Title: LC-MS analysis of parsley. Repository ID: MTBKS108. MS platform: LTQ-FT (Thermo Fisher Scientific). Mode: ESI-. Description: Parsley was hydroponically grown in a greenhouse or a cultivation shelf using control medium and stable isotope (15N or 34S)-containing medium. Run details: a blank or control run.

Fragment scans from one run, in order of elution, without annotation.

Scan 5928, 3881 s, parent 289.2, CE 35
271.2 -> 100, 273.2 -> 3

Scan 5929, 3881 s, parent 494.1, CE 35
262.0 -> 2, 290.2 -> 3, 350.0 -> 2, 384.2 -> 2, 419.3 -> 3, 447.5 -> 12, 449.4 -> 2, 450.1 -> 4, 455.5 -> 42, 456.3 -> 100, 457.3 -> 93, 458.3 -> 83, 476.1 -> 4

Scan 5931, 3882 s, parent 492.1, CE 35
445.4 -> 23, 446.3 -> 4, 454.3 -> 57, 455.4 -> 43, 456.3 -> 100, 473.7 -> 2

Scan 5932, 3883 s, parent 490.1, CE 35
443.4 -> 2, 454.3 -> 100

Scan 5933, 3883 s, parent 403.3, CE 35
157.3 -> 5, 190.7 -> 6, 208.9 -> 9, 233.2 -> 4, 287.3 -> 4, 289.1 -> 4, 303.1 -> 4, 306.9 -> 7, 311.2 -> 3, 323.2 -> 6, 333.5 -> 7, 335.3 -> 4, 339.3 -> 74, 357.3 -> 100, 359.1 -> 19, 365.2 -> 6, 366.3 -> 5, 367.1 -> 20, 375.1 -> 8, 385.3 -> 38, 387.9 -> 5, 397.4 -> 3

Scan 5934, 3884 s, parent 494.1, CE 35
202.9 -> 2, 219.8 -> 2, 409.0 -> 4, 425.8 -> 3, 447.6 -> 4, 448.4 -> 3, 449.5 -> 3, 455.2 -> 29, 456.3 -> 100, 457.3 -> 70, 458.3 -> 81, 476.1 -> 12

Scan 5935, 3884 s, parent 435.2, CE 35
201.1 -> 3, 235.1 -> 7, 247.2 -> 8, 267.3 -> 7, 335.2 -> 5, 339.1 -> 31, 353.3 -> 9, 367.1 -> 7, 370.4 -> 6, 371.3 -> 10, 375.0 -> 6, 389.1 -> 100, 391.0 -> 17, 392.4 -> 8, 398.1 -> 5, 399.3 -> 6, 400.1 -> 13, 415.9 -> 11, 417.1 -> 30, 418.0 -> 11, 419.5 -> 7, 435.2 -> 5

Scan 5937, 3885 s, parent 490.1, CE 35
452.4 -> 2, 454.3 -> 100

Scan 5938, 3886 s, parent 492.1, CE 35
445.4 -> 17, 446.5 -> 4, 454.2 -> 39, 455.3 -> 30, 456.4 -> 100

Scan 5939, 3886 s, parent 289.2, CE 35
271.3 -> 100, 273.2 -> 2

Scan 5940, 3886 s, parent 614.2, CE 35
283.7 -> 15, 301.6 -> 26, 337.3 -> 12, 359.0 -> 7, 455.4 -> 8, 485.3 -> 38, 487.5 -> 58, 500.2 -> 11, 505.4 -> 7, 518.3 -> 26, 525.4 -> 21, 526.1 -> 8, 529.5 -> 59, 546.2 -> 47, 559.0 -> 18, 564.4 -> 41, 568.2 -> 32, 578.3 -> 14, 593.3 -> 14, 594.5 -> 43, 596.4 -> 100, 597.1 -> 60

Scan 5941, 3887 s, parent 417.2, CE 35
184.4 -> 3, 242.4 -> 6, 256.7 -> 4, 277.4 -> 3, 301.4 -> 11, 302.0 -> 4, 303.2 -> 7, 312.1 -> 8, 335.5 -> 20, 343.3 -> 4, 349.4 -> 19, 353.3 -> 100, 357.2 -> 7, 362.4 -> 3, 371.2 -> 52, 373.1 -> 30, 379.0 -> 4, 381.2 -> 7, 389.1 -> 7, 399.1 -> 25, 399.9 -> 24, 413.5 -> 6

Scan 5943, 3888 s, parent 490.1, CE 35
443.3 -> 2, 452.2 -> 2, 453.7 -> 6, 454.4 -> 100

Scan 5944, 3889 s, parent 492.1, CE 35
445.4 -> 12, 446.3 -> 7, 454.3 -> 54, 455.3 -> 25, 456.2 -> 100, 457.3 -> 2, 473.7 -> 3

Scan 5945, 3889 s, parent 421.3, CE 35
160.9 -> 5, 241.5 -> 11, 253.3 -> 11, 255.1 -> 3, 317.3 -> 5, 321.4 -> 3, 325.4 -> 15, 334.3 -> 10, 339.2 -> 31, 344.0 -> 9, 347.2 -> 9, 357.3 -> 100, 359.7 -> 9, 373.0 -> 5, 374.7 -> 20, 375.3 -> 81, 384.7 -> 11, 385.4 -> 14, 386.4 -> 12, 395.0 -> 4, 403.2 -> 24, 419.4 -> 3

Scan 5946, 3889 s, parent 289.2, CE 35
271.2 -> 100, 273.3 -> 2

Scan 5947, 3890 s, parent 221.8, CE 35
151.2 -> 3, 177.1 -> 6, 178.1 -> 6, 194.2 -> 4, 203.9 -> 100, 204.9 -> 13, 222.0 -> 10

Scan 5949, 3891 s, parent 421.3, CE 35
129.1 -> 4, 225.4 -> 3, 243.2 -> 11, 248.9 -> 7, 271.4 -> 10, 313.2 -> 2, 321.2 -> 6, 325.5 -> 25, 339.4 -> 25, 343.5 -> 5, 348.8 -> 3, 357.4 -> 100, 366.8 -> 5, 375.2 -> 42, 377.0 -> 15, 378.0 -> 7, 384.1 -> 6, 385.4 -> 14, 386.2 -> 22, 401.6 -> 5, 403.0 -> 15

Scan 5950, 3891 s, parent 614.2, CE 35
192.1 -> 39, 227.3 -> 19, 244.0 -> 63, 260.2 -> 43, 281.9 -> 44, 426.3 -> 100, 464.0 -> 43, 514.0 -> 19, 517.4 -> 25, 518.4 -> 40, 526.2 -> 35, 529.8 -> 37, 533.7 -> 20, 546.7 -> 43, 550.2 -> 28, 567.9 -> 64, 569.0 -> 28, 570.2 -> 27, 587.0 -> 73, 590.1 -> 32, 594.5 -> 96, 596.2 -> 26

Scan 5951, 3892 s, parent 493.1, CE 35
444.9 -> 2, 446.5 -> 3, 447.4 -> 3, 454.3 -> 46, 455.3 -> 27, 456.3 -> 100, 457.3 -> 38, 475.1 -> 3

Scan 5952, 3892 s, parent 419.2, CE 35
307.2 -> 3, 313.3 -> 3, 321.3 -> 3, 334.9 -> 3, 337.5 -> 11, 353.0 -> 5, 355.3 -> 48, 373.2 -> 100, 374.9 -> 7, 383.3 -> 8, 384.1 -> 4, 398.3 -> 8, 401.1 -> 13, 403.3 -> 6, 405.0 -> 3

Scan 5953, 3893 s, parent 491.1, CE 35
444.4 -> 3, 445.5 -> 15, 454.2 -> 100, 455.2 -> 46, 473.1 -> 6

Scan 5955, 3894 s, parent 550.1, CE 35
166.7 -> 4, 201.9 -> 12, 219.8 -> 88, 269.3 -> 3, 351.7 -> 4, 449.8 -> 7, 454.3 -> 100, 462.3 -> 3, 478.5 -> 5, 503.3 -> 5, 504.4 -> 6, 506.1 -> 3, 507.2 -> 2, 514.3 -> 41, 531.8 -> 13

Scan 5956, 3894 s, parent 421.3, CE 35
157.1 -> 6, 199.2 -> 5, 225.1 -> 17, 295.4 -> 5, 325.5 -> 34, 330.9 -> 9, 332.9 -> 6, 337.0 -> 8, 339.2 -> 39, 343.3 -> 6, 353.1 -> 6, 357.4 -> 100, 370.9 -> 11, 373.4 -> 14, 375.0 -> 73, 376.8 -> 20, 377.7 -> 11, 385.2 -> 17, 386.2 -> 12, 401.2 -> 6, 403.3 -> 28, 412.6 -> 22

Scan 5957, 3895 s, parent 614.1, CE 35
254.2 -> 21, 256.3 -> 62, 394.5 -> 56, 425.1 -> 38, 503.1 -> 28, 534.7 -> 33, 558.3 -> 18, 567.6 -> 7, 568.6 -> 75, 569.2 -> 33, 570.0 -> 5, 576.1 -> 13, 577.4 -> 35, 578.3 -> 29, 585.0 -> 11, 595.2 -> 100, 596.0 -> 22, 597.0 -> 54

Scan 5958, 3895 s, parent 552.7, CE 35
204.1 -> 9, 219.9 -> 7, 222.0 -> 64, 223.0 -> 4, 339.2 -> 4, 455.6 -> 19, 456.3 -> 100, 457.2 -> 19, 467.9 -> 4, 479.6 -> 4, 485.2 -> 10, 496.3 -> 9, 506.1 -> 6, 507.0 -> 4, 508.0 -> 8, 509.2 -> 6, 514.3 -> 15, 515.2 -> 3, 516.4 -> 19, 517.3 -> 6, 535.3 -> 4, 542.3 -> 3

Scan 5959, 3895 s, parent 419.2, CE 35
277.2 -> 3, 328.9 -> 4, 337.3 -> 5, 355.2 -> 51, 362.2 -> 5, 373.2 -> 100, 374.0 -> 3, 375.1 -> 13, 375.7 -> 7, 383.3 -> 5, 384.2 -> 12, 399.3 -> 2, 401.3 -> 8, 402.2 -> 3, 410.3 -> 9

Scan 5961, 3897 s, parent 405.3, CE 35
341.4 -> 31, 359.2 -> 100, 369.8 -> 8, 386.9 -> 8, 387.7 -> 4

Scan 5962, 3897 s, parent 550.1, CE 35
201.8 -> 13, 219.9 -> 63, 310.7 -> 3, 336.8 -> 4, 454.2 -> 100, 460.1 -> 3, 503.8 -> 5, 514.1 -> 21, 531.8 -> 2, 532.5 -> 2

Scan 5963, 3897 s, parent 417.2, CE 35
197.2 -> 7, 211.1 -> 5, 271.0 -> 7, 303.2 -> 8, 317.4 -> 4, 327.4 -> 4, 331.1 -> 3, 335.1 -> 8, 345.2 -> 4, 348.8 -> 8, 353.3 -> 68, 371.2 -> 100, 373.4 -> 9, 378.8 -> 5, 381.2 -> 18, 382.4 -> 6, 387.5 -> 4, 389.0 -> 10, 393.8 -> 20, 399.3 -> 46, 400.1 -> 8, 409.1 -> 4

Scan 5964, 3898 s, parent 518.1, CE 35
209.1 -> 6, 259.9 -> 2, 332.4 -> 7, 344.2 -> 2, 345.4 -> 3, 369.4 -> 2, 408.3 -> 4, 411.5 -> 11, 422.1 -> 2, 446.2 -> 14, 454.3 -> 26, 455.3 -> 47, 464.6 -> 5, 471.5 -> 11, 472.4 -> 22, 476.9 -> 6, 482.2 -> 100, 486.6 -> 6, 490.1 -> 3, 499.4 -> 3, 500.3 -> 14, 510.4 -> 7

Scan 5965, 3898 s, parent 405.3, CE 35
160.7 -> 2, 271.5 -> 4, 274.9 -> 2, 293.0 -> 26, 293.9 -> 3, 311.0 -> 100, 312.0 -> 17, 339.0 -> 7, 343.5 -> 28, 361.3 -> 76, 364.2 -> 3, 370.1 -> 3, 371.3 -> 12, 376.3 -> 4, 389.3 -> 90, 390.2 -> 6

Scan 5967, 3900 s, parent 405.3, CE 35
135.1 -> 2, 309.2 -> 4, 311.1 -> 2, 341.4 -> 20, 358.0 -> 3, 359.3 -> 100, 370.2 -> 4, 386.7 -> 3, 387.4 -> 6

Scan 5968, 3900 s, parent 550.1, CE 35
166.9 -> 7, 201.6 -> 8, 219.8 -> 65, 454.3 -> 100, 504.0 -> 14, 505.8 -> 3, 508.4 -> 7, 512.3 -> 6, 514.2 -> 40, 532.4 -> 8

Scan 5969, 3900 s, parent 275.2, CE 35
257.2 -> 100, 259.2 -> 3

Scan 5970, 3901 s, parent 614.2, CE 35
361.7 -> 55, 457.3 -> 57, 479.1 -> 30, 480.1 -> 12, 517.4 -> 55, 524.1 -> 21, 528.2 -> 43, 529.9 -> 28, 539.3 -> 18, 542.4 -> 21, 549.8 -> 100, 556.8 -> 13, 567.1 -> 24, 568.2 -> 12, 570.3 -> 69, 588.7 -> 17, 594.8 -> 23, 595.6 -> 88, 596.4 -> 58, 598.3 -> 49, 604.9 -> 75, 605.7 -> 63

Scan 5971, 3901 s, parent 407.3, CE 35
123.2 -> 2, 292.9 -> 6, 310.9 -> 100, 311.9 -> 8, 329.3 -> 5, 339.5 -> 4, 343.5 -> 26, 361.3 -> 32, 363.0 -> 4, 370.0 -> 3, 371.2 -> 3, 379.7 -> 2, 389.3 -> 67, 391.8 -> 2

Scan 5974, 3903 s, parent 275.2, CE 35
257.2 -> 100, 259.2 -> 3

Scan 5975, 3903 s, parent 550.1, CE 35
203.7 -> 10, 219.8 -> 11, 221.1 -> 2, 222.0 -> 45, 300.9 -> 3, 303.5 -> 4, 304.1 -> 4, 389.4 -> 3, 454.0 -> 5, 455.7 -> 13, 456.4 -> 100, 478.1 -> 3, 483.9 -> 10, 506.4 -> 9, 507.5 -> 3, 514.2 -> 10, 516.2 -> 39, 516.8 -> 2, 522.8 -> 2, 533.9 -> 5, 534.7 -> 3

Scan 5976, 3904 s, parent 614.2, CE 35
369.6 -> 13, 375.1 -> 11, 423.2 -> 18, 479.7 -> 45, 517.4 -> 52, 522.2 -> 89, 540.4 -> 100, 546.9 -> 11, 550.5 -> 22, 568.3 -> 61, 578.2 -> 59, 586.3 -> 52, 593.9 -> 26, 595.6 -> 95, 596.2 -> 73, 611.8 -> 55, 613.8 -> 17

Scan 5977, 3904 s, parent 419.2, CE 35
153.0 -> 3, 175.1 -> 3, 201.3 -> 4, 213.3 -> 4, 279.4 -> 5, 283.6 -> 3, 327.2 -> 4, 337.4 -> 9, 353.6 -> 5, 355.4 -> 57, 373.2 -> 100, 373.9 -> 5, 375.2 -> 12, 383.2 -> 11, 384.2 -> 12, 399.1 -> 5, 400.5 -> 9, 401.3 -> 15, 402.1 -> 6, 403.3 -> 4, 404.1 -> 4, 413.0 -> 4

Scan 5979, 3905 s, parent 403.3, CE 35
143.0 -> 3, 153.1 -> 5, 185.2 -> 4, 239.3 -> 3, 275.2 -> 3, 289.3 -> 5, 303.3 -> 17, 309.6 -> 6, 311.0 -> 4, 318.9 -> 4, 339.4 -> 100, 341.1 -> 6, 343.7 -> 5, 349.1 -> 3, 357.1 -> 93, 357.7 -> 28, 365.2 -> 7, 366.1 -> 11, 367.2 -> 23, 375.2 -> 11, 385.2 -> 34, 387.6 -> 3

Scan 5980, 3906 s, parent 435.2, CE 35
169.1 -> 21, 277.1 -> 19, 289.0 -> 16, 311.2 -> 9, 335.0 -> 18, 339.3 -> 8, 351.3 -> 15, 353.2 -> 34, 356.3 -> 18, 370.0 -> 16, 371.3 -> 15, 372.5 -> 31, 375.6 -> 10, 388.9 -> 100, 391.1 -> 7, 392.1 -> 10, 398.1 -> 32, 399.2 -> 19, 400.3 -> 12, 415.0 -> 40, 417.1 -> 100, 417.8 -> 58

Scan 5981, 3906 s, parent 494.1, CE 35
239.0 -> 3, 361.7 -> 3, 437.0 -> 2, 447.3 -> 4, 449.1 -> 2, 451.0 -> 3, 455.3 -> 15, 456.2 -> 100, 457.3 -> 67, 458.2 -> 70, 475.9 -> 14

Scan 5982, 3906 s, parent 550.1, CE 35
179.9 -> 3, 203.9 -> 28, 219.2 -> 3, 220.8 -> 8, 221.9 -> 83, 234.1 -> 2, 237.3 -> 3, 366.3 -> 3, 368.4 -> 4, 407.1 -> 6, 421.2 -> 4, 456.3 -> 100, 457.7 -> 2, 464.1 -> 4, 499.9 -> 4, 508.2 -> 6, 514.2 -> 25, 516.3 -> 39, 521.4 -> 3, 534.0 -> 18, 536.8 -> 3

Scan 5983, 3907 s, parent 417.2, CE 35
203.3 -> 2, 206.0 -> 5, 260.9 -> 4, 275.3 -> 5, 277.5 -> 4, 293.1 -> 3, 321.3 -> 3, 333.1 -> 7, 335.4 -> 5, 349.1 -> 5, 351.2 -> 3, 353.3 -> 100, 357.2 -> 4, 363.2 -> 8, 371.1 -> 60, 372.9 -> 6, 379.2 -> 6, 381.0 -> 15, 388.1 -> 4, 397.2 -> 3, 399.4 -> 38, 400.1 -> 7

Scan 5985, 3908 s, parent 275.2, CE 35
257.2 -> 100, 259.3 -> 2

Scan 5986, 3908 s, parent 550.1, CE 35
167.0 -> 2, 177.9 -> 2, 203.8 -> 20, 220.0 -> 4, 221.9 -> 99, 353.2 -> 4, 372.1 -> 3, 455.1 -> 14, 456.3 -> 100, 457.1 -> 3, 462.1 -> 2, 484.6 -> 3, 490.1 -> 3, 506.1 -> 5, 507.6 -> 5, 514.3 -> 25, 515.6 -> 4, 516.3 -> 37, 534.0 -> 26

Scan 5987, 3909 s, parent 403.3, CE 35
219.1 -> 3, 227.3 -> 3, 255.1 -> 4, 269.4 -> 13, 273.0 -> 2, 275.0 -> 6, 295.1 -> 3, 297.3 -> 3, 298.8 -> 2, 301.4 -> 8, 302.9 -> 3, 313.4 -> 6, 318.5 -> 5, 330.9 -> 6, 339.4 -> 42, 357.2 -> 100, 359.1 -> 3, 365.0 -> 10, 367.2 -> 16, 385.3 -> 25, 386.4 -> 7, 399.2 -> 6

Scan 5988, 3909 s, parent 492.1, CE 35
446.4 -> 10, 454.3 -> 59, 455.2 -> 17, 456.2 -> 100, 457.3 -> 50, 475.0 -> 6

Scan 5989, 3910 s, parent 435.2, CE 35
207.1 -> 5, 264.1 -> 18, 335.5 -> 43, 339.3 -> 22, 350.0 -> 6, 353.4 -> 28, 367.2 -> 29, 371.3 -> 14, 374.9 -> 6, 378.0 -> 15, 388.3 -> 10, 389.3 -> 100, 390.0 -> 22, 391.0 -> 12, 396.8 -> 5, 398.1 -> 28, 399.3 -> 27, 400.3 -> 56, 417.1 -> 86, 418.1 -> 30, 420.2 -> 5, 421.4 -> 5

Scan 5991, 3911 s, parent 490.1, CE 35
452.3 -> 2, 454.2 -> 100

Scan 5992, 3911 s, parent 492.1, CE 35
407.0 -> 2, 445.5 -> 11, 446.5 -> 3, 454.2 -> 37, 455.2 -> 29, 456.3 -> 100

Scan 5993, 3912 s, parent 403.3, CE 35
129.1 -> 3, 157.1 -> 5, 191.2 -> 2, 205.2 -> 4, 234.0 -> 4, 252.9 -> 3, 284.9 -> 12, 289.3 -> 11, 331.3 -> 4, 339.4 -> 56, 341.4 -> 20, 343.4 -> 4, 345.4 -> 3, 357.2 -> 100, 359.0 -> 2, 365.3 -> 5, 366.2 -> 6, 367.2 -> 5, 383.3 -> 2, 384.7 -> 12, 385.4 -> 45, 386.1 -> 3

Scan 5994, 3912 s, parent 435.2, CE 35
185.2 -> 13, 287.3 -> 16, 319.2 -> 19, 321.8 -> 25, 333.2 -> 18, 335.5 -> 13, 338.7 -> 25, 339.4 -> 18, 351.0 -> 10, 364.2 -> 12, 367.0 -> 18, 371.1 -> 100, 377.0 -> 41, 378.1 -> 10, 389.2 -> 85, 391.2 -> 24, 398.2 -> 39, 399.2 -> 27, 400.3 -> 57, 416.7 -> 16, 417.5 -> 42, 426.5 -> 22

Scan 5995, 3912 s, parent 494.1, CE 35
439.5 -> 2, 447.3 -> 4, 448.1 -> 6, 450.8 -> 3, 451.5 -> 2, 455.4 -> 39, 456.3 -> 100, 457.2 -> 53, 458.4 -> 54, 475.5 -> 2, 476.1 -> 6

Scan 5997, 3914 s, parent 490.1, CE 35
454.3 -> 100

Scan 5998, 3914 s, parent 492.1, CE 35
445.4 -> 11, 446.5 -> 5, 454.2 -> 36, 455.2 -> 35, 456.2 -> 100

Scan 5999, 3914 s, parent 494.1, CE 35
167.0 -> 2, 206.6 -> 3, 309.0 -> 2, 398.2 -> 2, 447.6 -> 8, 449.3 -> 4, 455.3 -> 34, 456.3 -> 100, 457.3 -> 65, 458.3 -> 69, 476.5 -> 4

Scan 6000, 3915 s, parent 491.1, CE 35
444.8 -> 4, 445.5 -> 12, 454.3 -> 100, 455.3 -> 36, 456.3 -> 3, 473.1 -> 4

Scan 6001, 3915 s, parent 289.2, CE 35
271.2 -> 100

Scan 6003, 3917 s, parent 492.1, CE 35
445.4 -> 13, 446.4 -> 3, 454.2 -> 53, 455.2 -> 42, 456.3 -> 100

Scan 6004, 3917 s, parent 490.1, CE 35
452.2 -> 4, 454.2 -> 100
